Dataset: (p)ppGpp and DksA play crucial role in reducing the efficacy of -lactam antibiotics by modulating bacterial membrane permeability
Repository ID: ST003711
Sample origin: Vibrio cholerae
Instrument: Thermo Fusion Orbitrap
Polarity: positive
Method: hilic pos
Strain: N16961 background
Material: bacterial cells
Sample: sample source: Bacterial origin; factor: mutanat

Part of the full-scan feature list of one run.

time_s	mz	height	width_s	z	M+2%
294	605.806	5.5e3	12	-	-
294	351.330	5.1e3	67	-	-
296	360.011	2.7e4	19	-	-
296	615.404	2.2e4	19	-	-
296	242.284	2.0e4	80	-	-
296	545.850	1.7e4	16	-	-
296	244.111	1.7e4	19	-	-
296	380.014	1.4e4	18	-	-
296	342.152	1.2e4	16	-	-
296	354.285	1.2e4	188	-	-
296	285.096	1.2e4	14	-	-
296	202.144	9.0e3	14	-	-
296	282.083	6.6e3	12	-	-
296	302.150	6.0e3	25	-	-
296	908.384	5.9e3	14	-	-
296	797.746	5.5e3	18	-	-
298	344.037	9.5e3	16	-	-
298	525.281	8.3e3	43	-	-
298	515.993	6.3e3	9	-	-
298	409.272	6.2e3	124	-	-
298	212.139	5.4e3	12	-	-
298	299.054	5.1e3	27	-	-
299	227.043	5.5e4	9	-	-
299	189.087	1.9e4	11	-	-
299	211.069	1.5e4	11	-	-
299	239.139	7.9e3	11	-	-
299	100.112	7.7e3	112	-	-
299	588.928	7.2e3	21	-	-
299	137.059	5.6e3	19	-	-
299	304.846	5.3e3	14	-	-
299	435.316	4.7e3	23	-	-
299	388.342	4.7e3	7	-	-
299	101.096	4.6e3	7	-	-
299	257.248	4.2e3	14	-	-
301	270.876	2.3e4	11	-	-
301	297.058	2.3e4	158	-	-
301	462.817	1.8e4	9	-	-
301	234.900	1.6e4	12	-	-
301	326.837	1.3e4	9	-	-
301	274.274	1.2e4	16	-	-
301	560.729	1.2e4	7	-	-
301	274.886	1.1e4	14	-	-
301	446.843	1.1e4	7	-	-
301	200.954	1.0e4	11	-	-
301	590.585	9.8e3	16	-	-
301	390.882	8.8e3	7	-	-
301	424.749	8.7e3	12	-	-
301	604.562	8.6e3	12	-	-
301	239.187	7.9e3	7	-	-
301	226.180	6.1e3	130	-	-
301	498.681	6.1e3	9	-	-
301	648.544	5.9e3	12	-	-
301	418.732	5.6e3	11	-	-
301	350.919	5.1e3	7	-	-
301	131.082	4.5e3	73	-	-
303	306.834	5.6e4	11	-	-
303	216.928	4.8e4	11	-	-
303	268.878	4.7e4	12	-	-
303	290.860	4.6e4	11	-	-
303	178.972	4.0e4	11	-	-
303	304.300	3.7e4	18	1	-
303	380.767	3.1e4	11	-	-
303	364.793	3.0e4	14	-	-
303	308.832	3.0e4	11	-	-
303	252.904	2.8e4	11	-	-
303	350.928	2.8e4	9	-	-
303	366.790	2.4e4	11	-	-
303	388.884	2.4e4	11	-	-
303	198.007	2.3e4	11	-	-
303	334.954	1.9e4	9	-	-
303	292.858	1.8e4	12	-	-
303	440.723	1.8e4	12	-	-
303	372.910	1.8e4	9	-	-
303	721.507	1.7e4	46	-	-
303	332.331	1.7e4	14	-	-
303	312.963	1.6e4	7	-	-
303	410.866	1.5e4	7	-	-
303	297.217	1.4e4	39	-	-
303	514.655	1.4e4	9	-	-
303	438.725	1.3e4	11	-	-
303	484.799	1.3e4	7	-	-
303	454.699	1.3e4	14	-	-
303	486.796	1.1e4	7	-	-
303	464.814	1.1e4	7	-	-
303	505.184	9.8e3	92	-	-
303	254.902	9.1e3	9	-	-
303	394.892	8.8e3	7	-	-
303	368.788	8.8e3	11	-	-
303	710.591	8.6e3	7	-	-
303	701.410	8.6e3	19	-	-
303	422.751	8.5e3	14	-	-
303	350.816	8.5e3	12	-	-
303	468.825	8.0e3	7	-	-
303	572.614	7.9e3	14	-	-
303	634.661	7.6e3	7	-	-
303	708.594	7.3e3	7	-	-
303	328.834	7.1e3	9	-	-
303	662.520	6.8e3	12	-	-
303	682.488	6.7e3	16	-	-
303	542.757	6.6e3	7	-	-
303	664.518	6.6e3	14	-	-
303	574.611	6.4e3	9	-	-
303	532.627	6.1e3	9	-	-
303	426.840	5.4e3	7	-	-
303	286.238	5.2e3	19	-	-
303	736.453	5.0e3	7	-	-
303	646.546	4.7e3	9	-	-
305	382.764	2.6e4	12	-	-
305	130.159	2.1e4	193	-	-
305	456.697	1.5e4	14	-	-
305	203.139	1.1e4	27	-	-
305	530.629	1.0e4	11	-	-
305	348.819	1.0e4	16	-	-
305	500.773	1.0e4	9	-	-
305	458.694	9.4e3	12	-	-
305	442.720	9.0e3	9	-	-
305	384.762	8.9e3	12	-	-
305	606.559	7.5e3	11	-	-
305	230.913	7.2e3	14	-	-
305	386.896	6.9e3	9	-	-
305	433.242	6.6e3	7	-	-
305	512.658	6.4e3	12	-	-
305	151.097	5.9e3	7	-	-
305	310.830	5.6e3	7	-	-
305	532.440	5.1e3	18	-	-
306	314.208	1.5e4	14	-	-
306	588.588	1.2e4	14	-	-
306	109.076	7.4e3	188	-	-
306	192.175	6.7e3	84	-	-
306	190.013	6.4e3	34	-	-
306	344.799	6.0e3	9	-	-
306	495.601	5.6e3	11	-	-
306	511.194	4.7e3	12	-	-
308	342.087	3.4e4	9	-	-
308	819.711	1.7e4	21	-	-
308	304.743	1.0e4	52	-	-
308	782.808	1.0e4	29	-	-
308	771.861	9.1e3	27	-	-
308	203.081	8.7e3	101	-	-
308	456.603	8.0e3	123	-	-
308	203.086	7.7e3	80	-	-
308	722.510	6.3e3	43	-	-
310	113.107	4.3e4	16	-	-
310	392.652	1.6e4	107	-	-
310	137.065	1.1e4	78	-	-
310	882.499	1.1e4	14	-	-
310	863.567	8.6e3	23	-	-
310	885.457	8.1e3	36	-	-
310	792.790	7.7e3	23	-	-
310	813.720	7.5e3	18	-	-
310	871.480	6.7e3	16	-	-
310	901.431	6.5e3	23	-	-
310	823.705	6.5e3	18	-	-
310	869.484	5.9e3	12	-	-
310	889.452	5.8e3	39	-	-
310	878.505	5.6e3	11	-	-
310	191.104	5.3e3	18	-	-
310	540.517	5.3e3	34	-	-
312	186.160	4.5e4	11	-	-
312	114.894	4.4e4	186	-	-
312	338.688	3.4e4	179	-	-
312	394.649	3.1e4	101	-	-
312	144.102	2.6e4	12	-	-
312	115.087	1.4e4	12	-	-
312	452.608	1.4e4	98	-	-
312	378.675	1.4e4	108	-	-
312	292.994	1.3e4	9	-	-
312	366.926	8.5e3	7	-	-
312	887.455	8.3e3	23	-	-
312	884.497	7.4e3	20	-	-
312	908.384	7.2e3	20	-	-
312	376.678	6.8e3	99	-	-
312	883.461	6.5e3	20	-	-
312	158.096	6.3e3	80	-	-
312	924.358	6.1e3	11	-	-
312	170.129	6.0e3	30	-	-
312	169.037	6.0e3	36	-	-
312	394.347	5.4e3	20	-	-
312	904.390	5.0e3	18	-	-
314	156.042	2.1e4	11	-	-
314	260.161	2.0e4	12	-	-
314	176.139	1.5e4	11	-	-
314	472.350	1.4e4	9	-	-
314	454.605	1.4e4	110	-	-
314	134.118	8.3e3	11	-	-
314	906.387	8.3e3	30	-	-
314	300.192	8.1e3	43	-	-
314	604.468	7.4e3	30	-	-
314	324.240	6.6e3	7	-	-
314	903.429	5.8e3	28	-	-
314	100.076	5.5e3	112	-	-
314	892.410	5.0e3	18	-	-
315	159.113	4.3e4	12	-	-
315	775.855	3.0e4	18	-	-
315	141.102	2.7e4	12	-	-
315	796.785	2.5e4	21	-	-
315	773.858	2.4e4	18	-	-
315	777.852	2.3e4	21	-	-
315	481.400	1.9e4	7	1	-
315	800.779	1.7e4	18	-	-
315	758.920	1.5e4	16	-	-
315	843.599	1.3e4	21	-	-
315	803.737	1.3e4	29	-	-
315	757.884	1.1e4	16	-	-
315	836.646	1.1e4	20	-	-
315	820.672	1.1e4	23	-	-
315	298.726	1.1e4	27	-	-
315	759.881	1.1e4	34	-	-
315	207.149	1.0e4	7	-	-
315	862.531	9.4e3	25	-	-
315	148.043	8.8e3	14	-	-
315	711.070	7.2e3	14	-	-
315	802.776	6.7e3	23	-	-
315	849.590	6.6e3	14	-	-
315	829.622	6.1e3	16	-	-
315	834.649	6.0e3	16	-	-
315	578.482	5.6e3	18	-	-
315	839.605	5.3e3	14	-	-
317	133.032	2.7e4	12	-	-
317	144.982	2.5e4	7	-	-
317	754.926	2.5e4	23	-	-
317	584.933	2.4e4	20	1	-
317	752.929	2.3e4	12	-	-
317	566.923	1.3e4	16	-	-
317	607.949	1.2e4	12	-	-
317	146.980	1.1e4	11	-	-
317	570.917	1.0e4	23	-	-
317	522.521	9.7e3	25	-	-
317	104.053	9.6e3	9	-	-
317	737.990	9.3e3	14	-	-
317	596.453	8.4e3	23	-	-
317	730.002	8.2e3	14	-	-
317	672.383	7.7e3	18	-	-
317	444.593	7.6e3	21	-	-
317	450.585	7.6e3	21	-	-
317	805.735	7.6e3	25	-	-
317	152.107	7.6e3	9	-	-
317	847.593	7.2e3	44	-	-
317	276.253	6.9e3	207	-	-
317	848.554	5.9e3	21	-	-
317	738.952	4.7e3	14	-	-
319	200.997	5.8e4	7	-	-
319	172.956	5.6e4	7	-	-
319	173.985	5.0e4	7	-	-
319	196.004	3.5e4	7	-	-
319	154.977	2.9e4	12	-	-
319	157.975	1.7e4	7	-	-
319	372.658	1.2e4	25	-	-
319	162.113	1.2e4	9	-	-
319	446.590	1.2e4	25	-	-
319	448.588	1.1e4	39	-	-
319	374.655	1.1e4	23	-	-
319	79.990	1.0e4	57	-	-
319	432.614	1.0e4	25	-	-
319	258.218	8.8e3	7	-	-
319	538.494	8.7e3	7	-	-
319	312.701	8.3e3	7	-	-
319	520.523	7.9e3	23	-	-
319	296.729	7.7e3	27	-	-
319	656.409	6.5e3	21	-	-
319	282.752	4.9e3	21	-	-
319	190.823	4.3e3	14	-	-
321	360.213	2.6e4	13	-	-
321	219.134	1.8e4	20	-	-
321	162.076	1.4e4	13	-	-
321	430.617	8.5e3	23	-	-
321	370.661	8.1e3	21	-	-
321	450.611	6.9e3	96	-	-
321	670.386	6.6e3	12	-	-
321	508.544	6.0e3	20	-	-
321	376.653	5.7e3	21	-	-
321	330.202	5.5e3	9	-	-
321	652.414	5.4e3	30	-	-
322	414.215	6.1e4	11	-	-
322	432.238	5.9e4	7	1	-
322	473.265	5.5e4	7	-	-
322	376.260	4.8e4	7	-	-
322	304.300	2.9e4	7	-	-
322	415.212	2.5e4	7	-	-
322	208.144	2.5e4	11	-	-
322	453.168	2.4e4	9	-	-
322	173.128	1.5e4	11	-	-
322	189.890	1.4e4	43	-	-
322	506.546	9.4e3	30	-	-
322	300.723	6.3e3	23	-	-
322	580.479	6.3e3	27	-	-
322	178.123	5.7e3	48	-	-
322	131.118	5.6e3	16	-	-
322	850.551	5.3e3	20	-	-
322	158.981	5.2e3	25	-	-
322	658.406	5.0e3	20	-	-
322	584.474	4.4e3	12	-	-
322	890.413	4.4e3	18	-	-
324	173.165	3.5e4	11	-	-
324	396.647	2.5e4	105	-	-
324	350.327	1.9e4	257	-	-
324	117.139	1.5e4	137	-	-
324	398.644	1.2e4	107	-	-
324	84.081	9.9e3	114	-	-
324	224.793	9.7e3	41	-	-
324	139.148	7.6e3	71	-	-
324	90.055	6.7e3	191	-	-
324	306.243	6.6e3	39	-	-
324	654.412	5.9e3	23	-	-
324	632.421	5.8e3	27	-	-
324	497.598	5.7e3	13	-	-
326	517.143	5.6e4	9	1	-
326	555.099	1.7e4	9	-	-
326	189.123	1.5e4	9	-	-
326	501.169	1.3e4	9	-	-
326	526.541	1.1e4	18	-	-
326	380.673	1.1e4	114	-	-
326	269.161	8.4e3	18	-	-
326	191.887	6.6e3	39	-	-
326	175.108	6.4e3	9	-	-
326	401.114	5.2e3	27	-	-
326	676.403	4.3e3	14	-	-
328	277.062	4.6e4	9	-	-
328	185.165	2.7e4	11	-	-
328	155.118	1.9e4	11	-	-
328	138.055	1.7e4	11	-	-
328	315.018	1.7e4	7	-	-
328	324.132	1.5e4	11	-	-
328	267.218	1.1e4	7	-	-
328	112.979	6.7e3	50	-	-
330	302.196	3.1e4	7	-	-
330	148.060	2.6e4	13	-	-
330	148.097	2.3e4	9	-	-
330	735.994	2.3e4	20	-	-
330	152.057	1.7e4	7	-	-
330	156.984	1.4e4	30	-	-
330	537.240	1.1e4	9	-	-
330	203.183	9.0e3	21	-	-
330	155.082	8.2e3	7	-	-
330	600.473	6.6e3	29	-	-
330	184.181	4.6e3	27	-	-
331	200.997	4.9e4	9	-	-
331	733.997	2.8e4	13	-	-
331	584.933	2.7e4	7	-	-
331	172.956	2.7e4	5	-	-
331	196.004	2.6e4	7	-	-
331	756.923	2.4e4	5	-	-
331	732.000	2.3e4	13	-	-
331	173.985	2.1e4	7	-	-
331	193.998	1.7e4	11	-	-
331	157.975	1.6e4	7	-	-
331	730.167	1.5e4	7	-	-
331	171.113	1.1e4	13	-	-
331	290.269	7.3e3	180	-	-
331	226.155	7.0e3	7	-	-
331	119.016	6.6e3	9	-	-
331	125.107	6.2e3	43	-	-
331	678.400	5.4e3	18	-	-
331	273.167	5.2e3	28	-	-
331	178.024	5.1e3	7	-	-
331	130.050	4.4e3	11	-	-
333	473.265	4.9e4	9	1	-
333	434.313	3.5e4	11	-	-
333	593.366	1.9e4	13	-	-
333	136.076	1.9e4	11	-	-
333	272.247	1.7e4	7	-	-
333	364.271	1.7e4	9	-	-
333	202.144	1.1e4	7	-	-
335	165.055	2.5e4	9	-	-
335	380.928	1.6e4	7	-	-
335	398.900	1.3e4	9	-	-
335	118.123	6.8e3	41	-	-
335	172.153	6.1e3	78	-	-
335	382.926	5.9e3	7	-	-
335	252.904	5.5e3	18	-	-
335	254.958	4.3e3	14	-	-
337	346.197	3.9e4	11	-	-
337	175.144	3.0e4	7	-	-
337	396.902	2.5e4	9	-	-
337	306.996	2.4e4	9	-	-
337	344.266	2.3e4	50	-	-
337	470.835	1.4e4	7	-	-
337	269.040	1.4e4	9	-	-
337	142.086	1.4e4	9	-	-
337	472.832	1.2e4	7	-	-
337	454.861	1.0e4	7	-	-
337	220.154	8.8e3	11	-	-
337	127.087	8.8e3	23	-	-
337	129.139	8.3e3	28	-	-
337	199.108	8.1e3	18	-	-
337	278.196	7.9e3	13	-	-
337	525.281	5.4e3	20	-	-
337	310.260	5.1e3	27	-	-
337	198.007	4.8e3	18	-	-
337	173.092	4.6e3	14	-	-
339	70.065	6.1e4	9	-	-
339	222.941	5.3e4	9	-	-
339	191.982	2.9e4	7	-	-
339	260.896	2.4e4	12	-	-
339	206.967	2.0e4	9	-	-
339	334.829	1.7e4	16	-	-
339	159.149	1.7e4	9	-	-
339	204.159	1.6e4	11	-	-
339	244.923	1.6e4	12	-	-
339	176.008	1.6e4	7	-	-
